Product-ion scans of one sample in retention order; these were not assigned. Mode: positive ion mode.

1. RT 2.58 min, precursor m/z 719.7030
318.7919 Th / 27, 336.8027 Th / 39, 363.7896 Th / 17, 367.8208 Th / 44, 381.7998 Th / 31, 411.8487 Th / 27, 425.8272 Th / 15, 442.7354 Th / 24, 453.7304 Th / 25, 469.7259 Th / 22, 480.7177 Th / 52, 484.7456 Th / 21, 498.7311 Th / 27, 525.6579 Th / 32, 541.6550 Th / 63, 560.7667 Th / 30, 568.6417 Th / 28, 583.6653 Th / 19, 597.6453 Th / 73, 599.6599 Th / 100, 628.6605 Th / 20, 659.6819 Th / 48

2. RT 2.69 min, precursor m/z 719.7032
318.7919 Th / 30, 336.8027 Th / 36, 349.8106 Th / 19, 363.7899 Th / 19, 367.8226 Th / 48, 381.7997 Th / 24, 411.8468 Th / 25, 442.7391 Th / 22, 453.7282 Th / 34, 469.7242 Th / 22, 480.7177 Th / 69, 484.7492 Th / 19, 498.7312 Th / 24, 511.7335 Th / 19, 525.6591 Th / 40, 541.6555 Th / 60, 560.7640 Th / 42, 568.6434 Th / 29, 597.6456 Th / 77, 599.6608 Th / 100, 628.6605 Th / 31, 659.6809 Th / 58

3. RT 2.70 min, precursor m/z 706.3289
69.0343 Th / 100, 155.0702 Th / 63, 241.1073 Th / 6, 259.1179 Th / 5, 318.7920 Th / 4, 327.1436 Th / 5, 337.8055 Th / 5, 345.1575 Th / 5, 367.8212 Th / 8, 453.7317 Th / 4, 466.7396 Th / 5, 484.7480 Th / 8, 525.6573 Th / 7, 569.6434 Th / 5, 583.6669 Th / 14, 584.6689 Th / 4, 645.7075 Th / 4

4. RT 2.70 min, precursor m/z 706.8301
69.0343 Th / 100, 155.0703 Th / 62, 156.0737 Th / 8, 241.1072 Th / 11, 325.7297 Th / 4, 327.1432 Th / 4, 454.7377 Th / 5, 526.6625 Th / 4, 584.6703 Th / 12

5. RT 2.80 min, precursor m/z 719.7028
318.7911 Th / 48, 336.8023 Th / 39, 363.7904 Th / 24, 367.8204 Th / 57, 381.7994 Th / 29, 408.7324 Th / 26, 411.8474 Th / 26, 442.7375 Th / 34, 453.7311 Th / 30, 469.7233 Th / 34, 480.7185 Th / 72, 498.7285 Th / 30, 525.6608 Th / 44, 541.6555 Th / 87, 542.7527 Th / 24, 560.7638 Th / 41, 568.6382 Th / 24, 569.6509 Th / 24, 597.6454 Th / 99, 599.6609 Th / 100, 628.6625 Th / 35, 659.6806 Th / 70

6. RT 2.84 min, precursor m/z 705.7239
318.7911 Th / 33, 336.8035 Th / 33, 349.8125 Th / 13, 367.8210 Th / 51, 408.7320 Th / 26, 411.8475 Th / 23, 426.7441 Th / 18, 442.7377 Th / 24, 453.7304 Th / 41, 466.7378 Th / 38, 470.7683 Th / 14, 484.7477 Th / 68, 499.6792 Th / 15, 525.6618 Th / 53, 541.6554 Th / 55, 546.7860 Th / 14, 569.6484 Th / 41, 570.6555 Th / 16, 583.6655 Th / 100, 599.6605 Th / 17, 631.6898 Th / 16, 645.6992 Th / 32

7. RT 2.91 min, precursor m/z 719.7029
318.7917 Th / 39, 336.8022 Th / 42, 367.8193 Th / 47, 381.8005 Th / 40, 411.8460 Th / 29, 442.7377 Th / 28, 452.7228 Th / 19, 453.7305 Th / 25, 469.7245 Th / 27, 480.7171 Th / 60, 484.7485 Th / 20, 498.7292 Th / 35, 525.6585 Th / 33, 541.6544 Th / 63, 560.7644 Th / 36, 568.6438 Th / 29, 569.6490 Th / 19, 583.6701 Th / 18, 597.6457 Th / 77, 599.6617 Th / 100, 628.6595 Th / 19, 659.6802 Th / 54

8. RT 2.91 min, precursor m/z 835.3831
69.0343 Th / 100, 70.9695 Th / 5, 155.0702 Th / 52, 157.1977 Th / 4, 197.0852 Th / 5, 241.1074 Th / 11, 326.1093 Th / 4, 395.8755 Th / 4, 402.0745 Th / 4, 620.5800 Th / 4, 712.3425 Th / 6

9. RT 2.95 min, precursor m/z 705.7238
318.7909 Th / 37, 336.8047 Th / 32, 349.8122 Th / 22, 367.8221 Th / 48, 408.7333 Th / 35, 411.8466 Th / 32, 426.7455 Th / 17, 436.7283 Th / 23, 442.7380 Th / 32, 453.7299 Th / 48, 466.7383 Th / 38, 484.7486 Th / 75, 499.6788 Th / 17, 525.6598 Th / 60, 528.7781 Th / 16, 541.6566 Th / 63, 543.6743 Th / 17, 546.7871 Th / 22, 569.6463 Th / 42, 570.6589 Th / 18, 583.6662 Th / 100, 645.7077 Th / 37

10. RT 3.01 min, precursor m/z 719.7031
318.7924 Th / 35, 319.7999 Th / 16, 336.8022 Th / 40, 349.8107 Th / 17, 367.8219 Th / 43, 381.8016 Th / 29, 411.8472 Th / 24, 442.7382 Th / 28, 453.7308 Th / 21, 469.7256 Th / 26, 480.7169 Th / 59, 484.7491 Th / 19, 498.7284 Th / 30, 525.6603 Th / 32, 541.6546 Th / 57, 560.7648 Th / 33, 568.6424 Th / 31, 583.6663 Th / 16, 597.6448 Th / 63, 599.6603 Th / 100, 628.6664 Th / 19, 659.6836 Th / 46

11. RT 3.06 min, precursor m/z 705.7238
318.7918 Th / 33, 319.8012 Th / 12, 336.8018 Th / 35, 337.8100 Th / 12, 349.8093 Th / 11, 367.8191 Th / 44, 408.7318 Th / 19, 411.8471 Th / 24, 426.7426 Th / 17, 442.7384 Th / 28, 453.7306 Th / 31, 466.7378 Th / 27, 484.7487 Th / 62, 497.7569 Th / 13, 525.6616 Th / 46, 541.6553 Th / 27, 546.7881 Th / 19, 569.6495 Th / 48, 570.6558 Th / 17, 571.6649 Th / 12, 583.6672 Th / 100, 645.7029 Th / 37

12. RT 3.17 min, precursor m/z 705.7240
318.7910 Th / 30, 319.7993 Th / 14, 336.8031 Th / 23, 349.8115 Th / 14, 367.8210 Th / 40, 408.7320 Th / 22, 411.8467 Th / 27, 426.7403 Th / 18, 436.7299 Th / 14, 442.7386 Th / 28, 453.7295 Th / 38, 466.7406 Th / 30, 484.7471 Th / 64, 497.7556 Th / 14, 525.6605 Th / 58, 541.6530 Th / 44, 546.7841 Th / 22, 569.6489 Th / 39, 570.6580 Th / 14, 583.6672 Th / 100, 631.6925 Th / 13, 645.6998 Th / 30

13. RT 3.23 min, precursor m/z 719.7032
318.7921 Th / 28, 336.8026 Th / 54, 349.8101 Th / 20, 363.7898 Th / 21, 367.8214 Th / 56, 381.8002 Th / 32, 411.8461 Th / 18, 442.7383 Th / 28, 453.7287 Th / 33, 469.7256 Th / 25, 480.7166 Th / 71, 484.7484 Th / 18, 498.7286 Th / 33, 525.6594 Th / 40, 541.6558 Th / 77, 560.7655 Th / 31, 568.6436 Th / 31, 583.6658 Th / 16, 597.6454 Th / 76, 599.6614 Th / 100, 628.6635 Th / 25, 659.6819 Th / 49

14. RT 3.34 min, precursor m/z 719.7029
318.7914 Th / 41, 319.8008 Th / 17, 336.8020 Th / 31, 367.8210 Th / 47, 381.7994 Th / 40, 411.8458 Th / 23, 442.7354 Th / 31, 452.7212 Th / 20, 453.7284 Th / 33, 469.7229 Th / 27, 480.7184 Th / 65, 484.7487 Th / 26, 498.7290 Th / 30, 525.6605 Th / 33, 541.6559 Th / 79, 542.7521 Th / 17, 560.7693 Th / 30, 568.6456 Th / 27, 569.6511 Th / 17, 597.6470 Th / 73, 599.6608 Th / 100, 659.6815 Th / 55

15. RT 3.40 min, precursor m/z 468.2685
113.0840 Th / 16, 220.8834 Th / 9, 254.9240 Th / 11, 264.9112 Th / 7, 280.9391 Th / 24, 294.9207 Th / 13, 304.2267 Th / 100, 308.9354 Th / 36, 318.7911 Th / 14, 325.8120 Th / 7, 332.8085 Th / 9, 333.8148 Th / 11, 336.8032 Th / 28, 337.8111 Th / 11, 377.8048 Th / 7, 395.8163 Th / 11, 408.7882 Th / 13, 422.8030 Th / 11, 425.8657 Th / 12, 426.7969 Th / 29, 435.8099 Th / 10, 468.2686 Th / 86

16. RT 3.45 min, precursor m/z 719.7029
318.7927 Th / 38, 336.8027 Th / 45, 363.7910 Th / 22, 367.8205 Th / 49, 381.8022 Th / 39, 408.7341 Th / 19, 411.8466 Th / 27, 425.8243 Th / 18, 442.7386 Th / 23, 453.7316 Th / 40, 469.7272 Th / 31, 480.7186 Th / 71, 484.7510 Th / 22, 498.7251 Th / 33, 525.6571 Th / 37, 541.6547 Th / 65, 560.7643 Th / 40, 568.6443 Th / 38, 597.6456 Th / 93, 599.6617 Th / 100, 628.6644 Th / 27, 659.6817 Th / 66

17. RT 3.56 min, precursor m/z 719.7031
318.7925 Th / 30, 336.8039 Th / 33, 349.8109 Th / 16, 367.8209 Th / 45, 381.8008 Th / 27, 411.8472 Th / 20, 426.7427 Th / 18, 442.7370 Th / 18, 453.7315 Th / 24, 469.7247 Th / 20, 480.7175 Th / 63, 484.7480 Th / 16, 498.7285 Th / 24, 525.6593 Th / 31, 541.6534 Th / 53, 560.7676 Th / 24, 568.6463 Th / 25, 583.6682 Th / 18, 597.6451 Th / 77, 599.6605 Th / 100, 628.6638 Th / 14, 659.6793 Th / 54

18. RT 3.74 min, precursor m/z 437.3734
112.8677 Th / 7, 155.0630 Th / 8, 233.8517 Th / 8, 299.0590 Th / 8, 307.8203 Th / 7, 316.7970 Th / 21, 325.8394 Th / 10, 334.8082 Th / 26, 361.7942 Th / 18, 367.2984 Th / 16, 379.8053 Th / 34, 384.3267 Th / 17, 385.3116 Th / 54, 396.8187 Th / 7, 402.3357 Th / 51, 403.3208 Th / 16, 420.3477 Th / 27, 424.8000 Th / 20, 437.3741 Th / 100

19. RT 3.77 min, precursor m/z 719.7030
318.7922 Th / 28, 319.7997 Th / 19, 336.8030 Th / 33, 363.7892 Th / 17, 367.8207 Th / 53, 381.8004 Th / 31, 408.7340 Th / 19, 411.8469 Th / 19, 442.7382 Th / 29, 452.7233 Th / 16, 453.7259 Th / 29, 469.7243 Th / 23, 480.7175 Th / 65, 498.7313 Th / 34, 511.7312 Th / 18, 525.6583 Th / 35, 541.6548 Th / 54, 560.7668 Th / 24, 568.6392 Th / 28, 597.6450 Th / 66, 599.6597 Th / 100, 659.6782 Th / 48

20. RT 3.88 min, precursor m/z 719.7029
318.7910 Th / 39, 336.8033 Th / 47, 349.8096 Th / 22, 367.8216 Th / 44, 381.7993 Th / 48, 411.8459 Th / 24, 425.8245 Th / 19, 442.7361 Th / 23, 453.7324 Th / 35, 469.7252 Th / 24, 480.7171 Th / 60, 484.7476 Th / 19, 498.7274 Th / 27, 525.6580 Th / 44, 541.6551 Th / 76, 560.7625 Th / 44, 568.6399 Th / 29, 569.6516 Th / 18, 583.6641 Th / 23, 597.6441 Th / 79, 599.6612 Th / 100, 659.6843 Th / 53

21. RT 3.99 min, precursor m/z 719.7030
318.7916 Th / 35, 319.8017 Th / 19, 336.8025 Th / 43, 349.8105 Th / 18, 363.7892 Th / 21, 367.8210 Th / 43, 381.8000 Th / 29, 411.8477 Th / 26, 442.7380 Th / 28, 453.7296 Th / 28, 469.7235 Th / 23, 480.7155 Th / 61, 484.7494 Th / 18, 498.7296 Th / 35, 525.6616 Th / 36, 541.6556 Th / 64, 542.7529 Th / 20, 560.7640 Th / 34, 568.6441 Th / 25, 597.6465 Th / 74, 599.6601 Th / 100, 659.6806 Th / 47

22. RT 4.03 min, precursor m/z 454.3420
57.0344 Th / 11, 59.0500 Th / 100, 87.0446 Th / 4, 115.0756 Th / 5, 117.0912 Th / 38, 175.1327 Th / 17, 233.1746 Th / 10, 309.8132 Th / 5, 318.7917 Th / 22, 319.7997 Th / 7, 325.8109 Th / 5, 336.8025 Th / 30, 337.8072 Th / 7, 363.7892 Th / 16, 381.8005 Th / 34, 382.8022 Th / 5, 395.8159 Th / 4, 397.7946 Th / 5, 408.7864 Th / 12, 415.8064 Th / 5, 426.7977 Th / 28, 427.8003 Th / 4

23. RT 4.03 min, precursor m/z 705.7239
318.7911 Th / 28, 336.8026 Th / 36, 349.8091 Th / 18, 367.8228 Th / 43, 408.7333 Th / 22, 411.8463 Th / 25, 426.7461 Th / 18, 436.7251 Th / 11, 442.7366 Th / 22, 453.7293 Th / 40, 466.7384 Th / 37, 484.7493 Th / 52, 497.7585 Th / 14, 525.6599 Th / 73, 541.6550 Th / 46, 546.7842 Th / 18, 569.6510 Th / 31, 571.6631 Th / 10, 583.6648 Th / 100, 599.6565 Th / 16, 631.6871 Th / 11, 645.7015 Th / 28

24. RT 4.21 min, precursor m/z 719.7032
318.7917 Th / 27, 336.8022 Th / 44, 349.8111 Th / 19, 367.8212 Th / 42, 381.8000 Th / 33, 408.7328 Th / 19, 411.8492 Th / 18, 425.8260 Th / 19, 442.7377 Th / 22, 453.7321 Th / 36, 480.7176 Th / 56, 484.7483 Th / 21, 498.7273 Th / 25, 525.6586 Th / 40, 541.6534 Th / 58, 542.7531 Th / 23, 560.7653 Th / 36, 568.6431 Th / 35, 583.6650 Th / 18, 597.6438 Th / 91, 599.6598 Th / 100, 659.6833 Th / 53

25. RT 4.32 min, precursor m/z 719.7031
318.7928 Th / 31, 336.8022 Th / 41, 363.7907 Th / 22, 367.8208 Th / 50, 381.7996 Th / 32, 408.7315 Th / 18, 411.8477 Th / 20, 442.7383 Th / 23, 452.7248 Th / 16, 453.7296 Th / 25, 469.7283 Th / 18, 480.7180 Th / 62, 484.7484 Th / 15, 498.7285 Th / 27, 525.6658 Th / 31, 541.6534 Th / 56, 542.7569 Th / 16, 560.7651 Th / 31, 568.6443 Th / 24, 597.6450 Th / 72, 599.6611 Th / 100, 659.6838 Th / 44

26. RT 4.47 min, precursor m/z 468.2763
165.0481 Th / 29, 166.0508 Th / 7, 220.8831 Th / 3, 254.9237 Th / 7, 280.9405 Th / 14, 294.9200 Th / 5, 308.9364 Th / 14, 318.7940 Th / 5, 332.8111 Th / 4, 333.8149 Th / 9, 336.8033 Th / 10, 337.8100 Th / 4, 377.8084 Th / 4, 395.8145 Th / 4, 408.7864 Th / 7, 422.8038 Th / 7, 425.8634 Th / 6, 426.7969 Th / 16, 435.8149 Th / 4, 468.2760 Th / 100

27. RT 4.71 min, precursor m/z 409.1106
192.9801 Th / 6, 210.9911 Th / 6, 229.0015 Th / 74, 247.0114 Th / 20, 271.0271 Th / 100, 289.0374 Th / 11, 349.0747 Th / 24

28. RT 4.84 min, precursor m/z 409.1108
192.9800 Th / 5, 210.9905 Th / 7, 229.0014 Th / 86, 247.0116 Th / 20, 271.0270 Th / 100, 289.0375 Th / 9, 349.0742 Th / 25

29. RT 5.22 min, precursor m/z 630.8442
51.0370 Th / 5, 70.9278 Th / 6, 110.9134 Th / 8, 128.0900 Th / 7, 145.9239 Th / 8, 157.8518 Th / 8, 167.0518 Th / 7, 197.1888 Th / 10, 308.9338 Th / 8, 324.1250 Th / 7, 343.2067 Th / 7, 411.8830 Th / 17, 436.8840 Th / 7, 443.2151 Th / 7, 453.8942 Th / 100, 467.8750 Th / 11, 605.3527 Th / 7, 626.1137 Th / 7

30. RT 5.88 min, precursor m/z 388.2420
126.0912 Th / 11, 224.2008 Th / 100, 388.2419 Th / 46

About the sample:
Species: Natronolimnobius innermongolicus
MS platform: Q Exactive
Material: archaeal cells, intact polar lipids
Strain: JCM 12255
Dataset: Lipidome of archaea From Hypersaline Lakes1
